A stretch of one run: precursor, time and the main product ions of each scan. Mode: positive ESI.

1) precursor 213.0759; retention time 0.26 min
213.075, 100 | 196.051, 21 | 84.958, 12 | 143.996, 7 | 190.024, 5 | 105.036, 4 | 185.030, 4 | 162.014, 4 | 125.990, 3 | 195.066, 2

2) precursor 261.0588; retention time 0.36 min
261.059, 100 | 164.981, 12 | 259.138, 12 | 98.982, 11 | 247.015, 10 | 243.030, 9 | 99.026, 8 | 130.089, 8 | 145.108, 8 | 188.017, 8 | 86.097, 7

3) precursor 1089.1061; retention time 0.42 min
150.092, 100 | 168.103, 66 | 151.093, 15 | 135.066, 11 | 169.105, 9 | 119.051, 6 | 168.076, 6 | 383.762, 4

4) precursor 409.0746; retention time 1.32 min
409.078, 100 | 177.052, 27 | 199.037, 15 | 350.991, 11 | 269.023, 9 | 369.124, 8 | 136.046, 7 | 201.057, 7 | 370.714, 7 | 233.025, 6 | 146.034, 6 | 387.998, 6 | 105.033, 6 | 145.027, 5

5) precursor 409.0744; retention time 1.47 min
409.075, 100 | 177.052, 37 | 199.037, 35 | 233.027, 29 | 145.025, 12 | 340.872, 10 | 385.127, 10 | 215.013, 9 | 226.044, 9 | 287.986, 8 | 316.797, 7 | 359.047, 7 | 97.062, 7 | 246.051, 7

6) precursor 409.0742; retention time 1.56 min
409.078, 100 | 177.057, 32 | 233.024, 24 | 199.039, 20 | 178.058, 12 | 145.019, 7 | 98.980, 5 | 178.080, 4 | 293.052, 4 | 221.017, 4 | 117.035, 4 | 146.027, 3 | 391.074, 3 | 316.986, 3

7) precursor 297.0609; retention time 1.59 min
105.034, 100 | 177.048, 6 | 285.020, 4 | 251.054, 4 | 218.105, 4 | 91.037, 4 | 241.979, 4 | 287.972, 3 | 106.031, 3

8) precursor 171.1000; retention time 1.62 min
171.101, 100 | 150.013, 9 | 118.966, 6 | 129.999, 6

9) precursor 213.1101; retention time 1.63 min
213.111, 100 | 105.034, 26 | 177.055, 18 | 206.982, 14 | 209.167, 9 | 131.004, 8 | 145.022, 8 | 130.062, 7 | 191.006, 7 | 150.992, 6 | 104.951, 6 | 162.968, 5 | 85.028, 5 | 158.992, 5

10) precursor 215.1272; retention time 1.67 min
215.126, 100 | 195.028, 15

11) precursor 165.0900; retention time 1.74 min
165.090, 100 | 150.084, 10 | 157.069, 10 | 118.941, 8 | 122.025, 8 | 91.054, 7 | 149.118, 7 | 97.988, 6

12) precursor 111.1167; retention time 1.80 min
111.118, 100 | 99.015, 70 | 88.004, 14 | 96.007, 10 | 87.003, 10 | 83.082, 5

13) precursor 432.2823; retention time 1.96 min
415.254, 100 | 432.284, 59 | 133.088, 39 | 89.063, 23 | 416.251, 19 | 177.110, 15 | 265.165, 8 | 145.045, 7 | 327.202, 7 | 221.138, 7 | 407.128, 6 | 158.998, 5 | 411.177, 5 | 311.057, 5

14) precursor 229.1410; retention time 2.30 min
229.142, 100 | 218.074, 7 | 223.011, 7 | 142.988, 6 | 145.014, 6 | 186.956, 6 | 202.065, 6 | 105.030, 6 | 97.028, 5 | 121.029, 5 | 194.143, 5 | 147.045, 5 | 149.050, 5 | 177.055, 4

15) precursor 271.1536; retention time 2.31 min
271.152, 100 | 230.989, 7 | 229.074, 6 | 228.973, 5 | 195.080, 4

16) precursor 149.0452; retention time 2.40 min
149.047, 100 | 88.953, 32 | 131.995, 24 | 133.016, 19 | 102.982, 16

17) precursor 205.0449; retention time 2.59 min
205.044, 100 | 171.050, 19 | 105.073, 19 | 183.051, 14 | 85.031, 13 | 103.052, 11 | 159.049, 11 | 177.004, 11 | 144.090, 11 | 159.000, 11 | 177.039, 11 | 106.077, 11 | 176.012, 10 | 167.982, 9

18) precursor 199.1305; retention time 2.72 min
199.131, 100 | 188.056, 15 | 158.959, 12 | 179.069, 12 | 196.916, 11 | 153.969, 10 | 101.059, 10 | 176.976, 10 | 185.986, 8 | 174.975, 7 | 177.056, 7

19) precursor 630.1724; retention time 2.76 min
303.087, 100 | 630.172, 39 | 476.115, 30 | 449.143, 20 | 85.030, 19 | 304.091, 17 | 465.142, 15 | 153.019, 14 | 177.057, 13 | 129.055, 10 | 377.052, 10 | 395.066, 9 | 147.066, 6 | 611.195, 6

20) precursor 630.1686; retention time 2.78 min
303.086, 100 | 476.113, 42 | 630.169, 38 | 449.144, 23 | 465.139, 23 | 304.089, 18 | 153.019, 17 | 177.056, 14 | 331.098, 12 | 395.062, 12 | 85.029, 9 | 611.204, 8 | 413.119, 7 | 477.107, 6

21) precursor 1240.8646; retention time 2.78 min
633.179, 100 | 303.087, 82 | 611.200, 27 | 634.184, 26 | 449.143, 19 | 612.201, 14 | 304.088, 10 | 465.139, 10 | 431.131, 8 | 476.119, 7 | 667.157, 7 | 635.183, 6 | 129.055, 6 | 153.021, 5

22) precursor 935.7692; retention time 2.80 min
303.086, 100 | 301.072, 80 | 377.055, 44 | 667.154, 29 | 630.182, 29 | 302.084, 26 | 685.162, 22 | 476.117, 22 | 463.127, 21 | 477.147, 18 | 563.069, 18 | 395.072, 17 | 465.150, 17 | 630.234, 17

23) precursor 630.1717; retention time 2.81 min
301.074, 100 | 303.085, 76 | 304.098, 32 | 393.050, 32 | 465.125, 24 | 331.091, 21 | 375.038, 20 | 463.124, 20 | 609.176, 16 | 628.154, 15 | 219.022, 15 | 357.021, 14 | 476.124, 12 | 248.060, 12

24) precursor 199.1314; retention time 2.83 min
199.131, 100 | 128.947, 12 | 130.969, 12 | 171.984, 9 | 113.963, 8 | 123.080, 8 | 176.011, 5

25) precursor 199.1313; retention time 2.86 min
199.132, 100 | 157.998, 9 | 156.059, 9 | 91.058, 8 | 165.075, 7 | 156.962, 6 | 159.002, 6 | 176.015, 5 | 159.022, 5

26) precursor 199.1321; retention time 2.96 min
199.132, 100 | 158.057, 13 | 181.122, 7 | 126.036, 7 | 131.003, 6 | 188.969, 6 | 174.971, 5 | 194.992, 5 | 176.952, 5 | 109.102, 5 | 121.065, 5 | 193.054, 5 | 146.962, 4 | 177.126, 4

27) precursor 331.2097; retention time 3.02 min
331.213, 100 | 329.197, 44 | 149.057, 15 | 207.069, 6 | 239.116, 6 | 297.062, 5 | 236.021, 5 | 222.023, 5 | 208.072, 4 | 275.041, 3

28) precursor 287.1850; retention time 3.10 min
287.182, 100 | 177.053, 14 | 240.039, 8 | 278.088, 8 | 236.979, 8 | 215.060, 7 | 105.032, 7 | 261.076, 6 | 188.989, 6 | 237.085, 5 | 264.018, 5 | 240.861, 5 | 281.020, 5 | 178.055, 5

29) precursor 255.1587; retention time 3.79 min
255.159, 100 | 245.997, 15 | 95.097, 13 | 177.058, 12 | 218.943, 10 | 244.971, 9 | 217.027, 8 | 244.102, 8 | 179.105, 7 | 208.972, 7 | 85.029, 6 | 120.087, 6 | 94.096, 6 | 166.084, 6

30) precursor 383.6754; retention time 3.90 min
383.677, 100 | 375.166, 26 | 105.039, 17 | 375.688, 16 | 354.678, 15 | 355.185, 15 | 250.956, 14 | 284.900, 13 | 374.700, 13 | 258.884, 13 | 325.120, 11 | 276.991, 11 | 130.069, 11 | 190.041, 11

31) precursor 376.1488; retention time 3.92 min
376.147, 100 | 374.161, 9 | 362.143, 9 | 334.164, 7 | 130.065, 7 | 170.055, 6 | 317.105, 5 | 330.092, 5 | 267.112, 5 | 271.051, 5 | 284.094, 5 | 354.325, 4

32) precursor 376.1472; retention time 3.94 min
376.149, 100 | 130.067, 10 | 238.088, 6 | 314.058, 6 | 346.086, 6 | 362.151, 6 | 345.093, 5 | 313.120, 5 | 330.908, 5 | 209.858, 4 | 259.085, 4 | 367.995, 3

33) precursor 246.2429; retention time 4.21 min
246.245, 100 | 192.985, 9 | 199.010, 9 | 223.100, 8 | 238.167, 8 | 208.002, 7 | 189.156, 6 | 223.984, 6 | 131.003, 5 | 155.110, 5 | 200.099, 5 | 155.003, 5 | 216.140, 5 | 163.939, 4

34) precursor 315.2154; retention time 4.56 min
315.215, 100 | 149.062, 10 | 228.942, 10 | 84.080, 9 | 272.096, 8 | 231.093, 7

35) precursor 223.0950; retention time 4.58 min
223.096, 100 | 200.004, 12 | 160.070, 8 | 178.988, 8 | 189.034, 8 | 208.908, 8 | 219.018, 8 | 133.099, 8 | 212.995, 7 | 177.062, 7 | 182.961, 5 | 200.947, 5 | 202.013, 4

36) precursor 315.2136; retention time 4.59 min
315.217, 100 | 149.071, 12 | 313.202, 12 | 281.017, 10 | 208.094, 9 | 287.044, 9 | 281.178, 8 | 278.042, 8 | 207.140, 7 | 219.137, 7 | 295.224, 7 | 253.999, 6 | 269.005, 6 | 93.056, 6

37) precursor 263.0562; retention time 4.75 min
263.058, 100 | 248.975, 16 | 115.979, 13 | 236.107, 12 | 261.117, 12 | 247.176, 12 | 219.964, 11 | 226.982, 11 | 200.159, 11 | 235.973, 11 | 224.077, 10 | 242.987, 10 | 133.061, 9 | 244.957, 9

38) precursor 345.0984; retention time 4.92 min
345.100, 100 | 343.118, 48 | 313.071, 21 | 330.075, 12 | 284.075, 10 | 329.101, 6 | 314.075, 6 | 312.063, 5 | 328.124, 4 | 169.009, 3 | 285.074, 3 | 239.083, 3 | 331.074, 2 | 153.017, 2

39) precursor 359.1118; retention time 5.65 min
359.115, 100 | 326.079, 25 | 344.090, 22 | 298.087, 13 | 274.911, 9 | 343.072, 8 | 344.122, 8 | 196.048, 7 | 300.055, 7 | 329.066, 6 | 171.944, 6 | 283.059, 6 | 254.054, 5 | 315.095, 5

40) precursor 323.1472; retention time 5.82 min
323.150, 100 | 295.002, 10 | 182.044, 9 | 84.080, 8 | 248.970, 7 | 163.080, 7 | 257.100, 5 | 263.188, 4

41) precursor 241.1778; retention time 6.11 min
81.031, 100 | 183.137, 90 | 139.076, 62 | 142.062, 22 | 153.091, 22 | 184.143, 18 | 110.072, 15 | 139.036, 14 | 158.977, 13 | 187.087, 13 | 135.105, 12 | 241.180, 12 | 119.086, 12 | 149.135, 11

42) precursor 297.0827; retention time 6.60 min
267.011, 100 | 265.021, 84 | 283.039, 80 | 297.084, 71 | 281.049, 60 | 285.007, 53 | 136.984, 51 | 250.944, 47 | 248.983, 38 | 137.133, 35 | 149.940, 29 | 268.996, 29 | 205.018, 27 | 268.005, 27

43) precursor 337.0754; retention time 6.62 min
337.076, 100 | 263.009, 13 | 167.105, 11 | 304.972, 10 | 313.030, 10 | 253.983, 10 | 225.044, 9 | 294.074, 9 | 186.992, 8 | 227.037, 8 | 299.055, 7 | 275.921, 5

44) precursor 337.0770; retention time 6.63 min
337.075, 100 | 106.040, 10 | 161.132, 10 | 331.208, 8 | 274.941, 7 | 143.094, 7 | 244.063, 7 | 225.069, 6 | 260.963, 6 | 223.050, 6 | 294.894, 5

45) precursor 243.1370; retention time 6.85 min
243.137, 100 | 179.003, 14 | 201.101, 10 | 226.989, 7 | 204.110, 7 | 213.111, 7 | 215.025, 7 | 198.018, 6 | 214.994, 6 | 221.059, 6 | 227.991, 6 | 173.031, 5 | 217.006, 5 | 239.156, 5

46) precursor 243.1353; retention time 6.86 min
243.134, 100 | 208.952, 19 | 207.117, 16 | 206.971, 16 | 212.154, 12 | 220.901, 12 | 167.027, 12 | 189.940, 12 | 164.976, 10 | 198.987, 10 | 160.946, 10 | 197.008, 5

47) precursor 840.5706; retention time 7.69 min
840.575, 100 | 233.192, 19 | 89.056, 17 | 177.127, 9 | 133.085, 8 | 572.876, 8 | 277.220, 7 | 165.091, 7 | 210.129, 7 | 824.548, 7 | 234.201, 6 | 218.175, 6 | 326.214, 6 | 163.110, 6

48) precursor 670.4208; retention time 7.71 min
670.422, 100 | 419.227, 7 | 391.198, 4 | 243.124, 4 | 667.476, 4 | 171.059, 3 | 157.049, 3 | 244.138, 3 | 435.251, 3 | 199.093, 3 | 625.395, 2 | 215.097, 2 | 303.133, 2 | 626.386, 2

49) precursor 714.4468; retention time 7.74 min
714.448, 100 | 463.252, 5 | 155.073, 5 | 215.087, 4 | 601.321, 4 | 127.036, 4 | 171.064, 4 | 229.107, 3 | 199.093, 3 | 641.351, 3 | 391.192, 3 | 80.947, 3 | 315.181, 3 | 213.112, 2

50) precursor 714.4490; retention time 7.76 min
714.448, 100 | 287.145, 7 | 218.081, 4 | 243.122, 4 | 155.067, 4 | 711.502, 3 | 656.351, 3 | 672.411, 3 | 195.004, 3 | 666.626, 3 | 150.082, 2 | 642.343, 2 | 693.469, 2 | 347.175, 2

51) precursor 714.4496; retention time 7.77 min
714.446, 100 | 710.484, 6 | 347.161, 5 | 171.069, 5 | 227.129, 4 | 711.499, 4 | 712.115, 4 | 655.371, 3 | 200.081, 3 | 641.364, 3 | 122.067, 3 | 447.185, 3 | 199.093, 3 | 601.320, 3

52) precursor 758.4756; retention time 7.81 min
758.473, 100 | 754.520, 8 | 331.172, 7 | 435.223, 7 | 287.144, 5 | 262.099, 5 | 257.129, 5 | 278.132, 4 | 653.063, 4 | 685.402, 4 | 510.402, 4 | 233.192, 3 | 533.608, 3 | 687.396, 3

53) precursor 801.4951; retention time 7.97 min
801.498, 100 | 797.539, 35 | 798.547, 16 | 780.507, 9 | 799.544, 8 | 133.087, 5 | 89.058, 4 | 277.213, 3 | 551.329, 3 | 155.065, 3 | 781.515, 2 | 523.280, 2 | 163.083, 2 | 177.111, 2

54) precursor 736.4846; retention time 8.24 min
736.492, 100 | 233.190, 80 | 133.085, 27 | 277.222, 24 | 191.109, 18 | 177.110, 18 | 167.103, 12 | 229.098, 12 | 261.225, 12 | 488.988, 12 | 121.106, 11 | 234.198, 10 | 319.230, 9 | 376.196, 9

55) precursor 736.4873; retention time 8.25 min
736.487, 100 | 233.194, 40 | 558.475, 14 | 175.147, 14 | 277.218, 14 | 134.094, 11 | 490.930, 11 | 149.094, 10 | 355.866, 10 | 255.150, 10 | 625.371, 9 | 161.132, 9 | 625.415, 9 | 234.198, 8

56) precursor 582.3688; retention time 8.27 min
582.371, 100 | 171.064, 13 | 509.277, 9 | 331.172, 6 | 572.430, 6 | 574.438, 6 | 215.084, 5 | 359.128, 5 | 376.208, 5 | 133.085, 4 | 347.180, 4 | 357.819, 4 | 280.912, 4 | 562.334, 4

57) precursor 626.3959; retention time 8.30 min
626.392, 100 | 303.139, 9 | 127.047, 5 | 347.170, 5 | 568.490, 5 | 288.995, 4 | 214.119, 4 | 302.180, 4 | 553.267, 3 | 216.095, 3 | 305.117, 3 | 407.885, 3 | 439.107, 3 | 391.215, 3

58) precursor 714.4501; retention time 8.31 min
714.447, 100 | 711.500, 6 | 287.146, 5 | 243.129, 5 | 710.520, 5 | 199.096, 4 | 258.989, 4 | 463.248, 4 | 642.349, 4 | 488.739, 3 | 592.933, 3 | 694.477, 3 | 171.095, 3 | 259.107, 3

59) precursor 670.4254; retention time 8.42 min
670.423, 100 | 598.331, 10 | 199.092, 6 | 259.123, 5 | 435.214, 5 | 331.164, 4 | 127.047, 4 | 667.481, 4 | 244.129, 4 | 177.114, 3 | 419.229, 3 | 363.818, 3 | 215.091, 3 | 301.183, 3

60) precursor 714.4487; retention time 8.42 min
714.451, 100 | 287.155, 9 | 711.490, 8 | 89.059, 8 | 375.196, 7 | 215.087, 5 | 463.261, 4 | 134.085, 4 | 141.055, 4 | 183.120, 4 | 479.249, 4 | 710.507, 3 | 512.787, 3 | 348.921, 3

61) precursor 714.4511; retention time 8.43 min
714.452, 100 | 287.147, 9 | 463.252, 8 | 710.492, 7 | 232.092, 7 | 89.050, 5 | 260.206, 5 | 234.211, 5 | 697.903, 5 | 128.959, 5 | 710.881, 5 | 238.153, 4 | 479.247, 4 | 246.138, 4

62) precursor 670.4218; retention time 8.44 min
670.420, 100 | 215.086, 9 | 435.216, 4 | 667.503, 4 | 116.069, 4 | 240.967, 4 | 597.307, 4 | 262.105, 4 | 667.469, 4 | 650.458, 3 | 185.076, 3 | 485.017, 3 | 611.416, 3 | 177.118, 3

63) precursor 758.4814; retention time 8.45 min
758.480, 100 | 479.265, 7 | 278.225, 7 | 480.837, 6 | 419.218, 5 | 746.320, 5 | 754.498, 5 | 271.160, 5 | 507.205, 4 | 531.873, 4 | 688.758, 4 | 271.188, 4 | 562.996, 4 | 199.100, 4

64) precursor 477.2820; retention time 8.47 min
477.281, 100 | 248.145, 15 | 411.233, 14 | 348.217, 11 | 124.077, 10 | 466.271, 7 | 429.323, 6 | 467.312, 6 | 467.281, 6 | 89.061, 6 | 416.258, 5 | 475.781, 5 | 316.185, 5 | 429.006, 5

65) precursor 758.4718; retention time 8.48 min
758.477, 100 | 754.512, 9 | 755.544, 6 | 331.175, 6 | 685.366, 5 | 344.888, 4 | 523.273, 4 | 435.220, 3 | 375.194, 3 | 248.209, 3 | 480.277, 3 | 166.099, 3 | 90.059, 3 | 232.092, 3

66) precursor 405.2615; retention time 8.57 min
405.265, 100 | 192.033, 5 | 403.257, 5 | 133.083, 4 | 324.001, 4 | 303.055, 3 | 330.870, 3 | 403.217, 3 | 345.044, 3 | 351.162, 3 | 401.660, 3 | 232.093, 2

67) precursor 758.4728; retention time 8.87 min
758.476, 100 | 331.172, 13 | 755.524, 11 | 754.527, 8 | 273.155, 7 | 685.375, 7 | 498.811, 7 | 185.079, 6 | 301.165, 6 | 391.187, 6 | 756.455, 5 | 510.266, 5 | 278.223, 5 | 407.204, 5

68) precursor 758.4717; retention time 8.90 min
758.473, 100 | 287.149, 8 | 199.092, 8 | 738.515, 8 | 755.499, 7 | 155.068, 6 | 754.522, 6 | 136.091, 6 | 702.698, 6 | 480.257, 5 | 90.979, 5 | 754.489, 5 | 432.778, 5 | 233.186, 4

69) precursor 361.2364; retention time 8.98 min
361.237, 100 | 89.059, 5 | 133.084, 4 | 321.179, 4 | 359.205, 4 | 226.930, 3 | 313.978, 3 | 343.186, 3 | 346.196, 3 | 348.007, 3 | 273.285, 3 | 298.979, 3 | 262.947, 3 | 233.186, 3

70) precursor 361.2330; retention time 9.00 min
361.236, 100 | 277.081, 11 | 285.199, 9 | 359.343, 9 | 251.075, 8 | 321.949, 8 | 322.016, 6 | 158.962, 5

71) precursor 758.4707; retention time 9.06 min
758.475, 100 | 754.524, 15 | 507.278, 7 | 229.102, 5 | 435.215, 4 | 754.465, 4 | 90.062, 3 | 685.374, 3 | 643.160, 3 | 756.429, 3 | 115.042, 3 | 331.176, 3 | 704.632, 3 | 201.074, 3

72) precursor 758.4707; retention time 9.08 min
758.475, 100 | 754.529, 11 | 755.527, 11 | 523.273, 7 | 685.381, 5 | 259.113, 5 | 188.068, 4 | 171.063, 4 | 227.059, 4 | 243.114, 4 | 507.278, 3 | 201.072, 3 | 247.207, 3 | 708.477, 3

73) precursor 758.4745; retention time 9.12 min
758.477, 100 | 271.153, 11 | 685.384, 8 | 754.518, 8 | 479.254, 8 | 246.101, 7 | 199.097, 7 | 756.558, 6 | 90.975, 6 | 243.116, 6 | 668.801, 6 | 756.080, 6 | 305.882, 6 | 100.945, 5

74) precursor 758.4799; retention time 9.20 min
758.473, 100 | 754.514, 9 | 507.297, 7 | 479.252, 6 | 243.085, 5 | 186.084, 5 | 260.949, 5 | 755.489, 5 | 318.136, 4 | 434.244, 4 | 685.376, 4 | 301.177, 4 | 326.718, 4 | 335.152, 4

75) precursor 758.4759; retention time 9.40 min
758.481, 100 | 507.258, 13 | 179.124, 8 | 233.190, 8 | 755.516, 7 | 523.277, 7 | 754.527, 7 | 435.213, 6 | 673.110, 5 | 406.254, 5 | 199.106, 4 | 165.124, 4 | 243.114, 4 | 360.853, 4

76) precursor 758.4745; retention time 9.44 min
758.473, 100 | 199.099, 6 | 271.155, 5 | 523.253, 5 | 331.171, 5 | 685.366, 4 | 200.104, 4 | 544.890, 4 | 755.438, 4 | 756.422, 4 | 259.118, 4 | 754.537, 4 | 755.494, 4 | 219.078, 3

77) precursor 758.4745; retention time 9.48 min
758.473, 100 | 754.528, 17 | 754.481, 7 | 243.125, 7 | 287.147, 6 | 171.061, 5 | 232.088, 5 | 332.176, 4 | 560.130, 3 | 566.009, 3 | 419.231, 3 | 331.173, 3 | 515.767, 3 | 277.826, 3

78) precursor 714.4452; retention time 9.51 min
714.447, 100 | 287.145, 9 | 711.505, 8 | 315.184, 6 | 199.096, 5 | 710.492, 5 | 419.229, 5 | 435.220, 4 | 642.938, 3 | 165.094, 3 | 354.222, 3 | 215.094, 3 | 463.251, 3 | 179.119, 3

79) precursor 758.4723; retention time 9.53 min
758.475, 100 | 287.150, 8 | 331.177, 8 | 375.193, 8 | 724.079, 8 | 754.532, 7 | 718.376, 6 | 684.836, 6 | 162.984, 6 | 755.449, 6 | 233.189, 6 | 755.536, 5 | 290.140, 5 | 259.116, 5

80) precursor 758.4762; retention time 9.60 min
758.478, 100 | 155.070, 13 | 754.530, 12 | 507.279, 8 | 298.968, 6 | 675.607, 6 | 391.195, 5 | 735.018, 5 | 227.123, 5 | 479.230, 5 | 160.121, 4 | 376.206, 4 | 710.831, 4 | 287.147, 4

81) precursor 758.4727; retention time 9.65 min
758.475, 100 | 685.377, 12 | 523.273, 8 | 754.509, 7 | 243.121, 6 | 419.219, 6 | 127.034, 5 | 331.171, 5 | 507.269, 5 | 756.483, 5 | 135.090, 5 | 262.103, 4 | 700.375, 4 | 287.142, 4

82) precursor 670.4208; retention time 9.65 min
670.422, 100 | 331.171, 6 | 243.115, 5 | 484.852, 4 | 375.206, 4 | 435.221, 4 | 597.305, 4 | 234.193, 3 | 315.179, 3 | 391.198, 3 | 233.195, 3 | 217.068, 3 | 177.123, 3 | 325.169, 3

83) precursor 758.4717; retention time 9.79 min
758.477, 100 | 755.534, 10 | 419.230, 9 | 133.085, 9 | 754.519, 8 | 331.180, 8 | 287.150, 8 | 171.062, 7 | 685.364, 6 | 435.219, 6 | 524.267, 5 | 150.107, 5 | 419.194, 5 | 447.876, 4

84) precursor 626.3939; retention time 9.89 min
626.396, 100 | 622.448, 3 | 273.153, 3 | 623.376, 3 | 513.242, 3 | 169.082, 3 | 464.172, 3 | 199.094, 2 | 623.442, 2 | 624.736, 2 | 450.784, 2 | 171.066, 2 | 553.292, 2 | 621.606, 2

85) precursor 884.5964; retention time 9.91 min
884.596, 100 | 89.057, 44 | 277.216, 24 | 235.133, 15 | 625.497, 13 | 115.036, 13 | 233.184, 12 | 133.085, 11 | 271.034, 10 | 551.294, 10 | 595.302, 10 | 98.917, 10 | 629.704, 9 | 813.037, 9

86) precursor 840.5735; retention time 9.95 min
840.567, 100 | 133.089, 14 | 89.062, 8 | 823.555, 7 | 147.076, 7 | 234.191, 7 | 287.857, 6 | 277.206, 5 | 824.539, 5 | 121.064, 5 | 218.081, 5 | 242.948, 4 | 233.187, 4 | 249.089, 4

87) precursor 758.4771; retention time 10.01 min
758.477, 100 | 754.515, 8 | 419.228, 5 | 737.514, 3 | 755.514, 3 | 507.272, 2 | 171.057, 2 | 232.090, 2 | 275.238, 2 | 283.175, 2 | 315.169, 2 | 479.242, 2 | 280.234, 2 | 361.217, 2

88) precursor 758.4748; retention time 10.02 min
758.475, 100 | 754.529, 8 | 685.361, 7 | 141.054, 6 | 391.197, 5 | 491.374, 5 | 524.265, 4 | 736.176, 4 | 192.983, 4 | 755.483, 3 | 117.091, 3 | 147.074, 3 | 315.204, 3 | 447.679, 3

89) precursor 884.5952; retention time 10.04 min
884.597, 100 | 87.045, 18 | 133.086, 15 | 868.570, 15 | 147.093, 13 | 277.246, 12 | 279.104, 12 | 347.792, 12 | 175.097, 10 | 273.225, 10 | 301.195, 10 | 323.168, 10 | 847.077, 10 | 655.350, 10

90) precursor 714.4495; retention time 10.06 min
714.451, 100 | 375.199, 10 | 710.494, 6 | 711.492, 5 | 287.147, 5 | 271.155, 5 | 232.090, 5 | 479.227, 5 | 643.360, 4 | 216.088, 4 | 233.099, 4 | 542.787, 4 | 215.090, 3 | 90.064, 3

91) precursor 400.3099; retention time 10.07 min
271.155, 100 | 383.274, 53 | 89.061, 36 | 384.280, 33 | 272.155, 23 | 165.091, 12 | 103.042, 12 | 343.957, 12 | 227.068, 11 | 323.188, 10 | 265.160, 9 | 369.889, 9 | 209.116, 8 | 233.191, 8

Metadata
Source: Citrus sinensis
Instrument: maXis 4G
Sample: material: leaf; extract: ethanol (100%)
Study: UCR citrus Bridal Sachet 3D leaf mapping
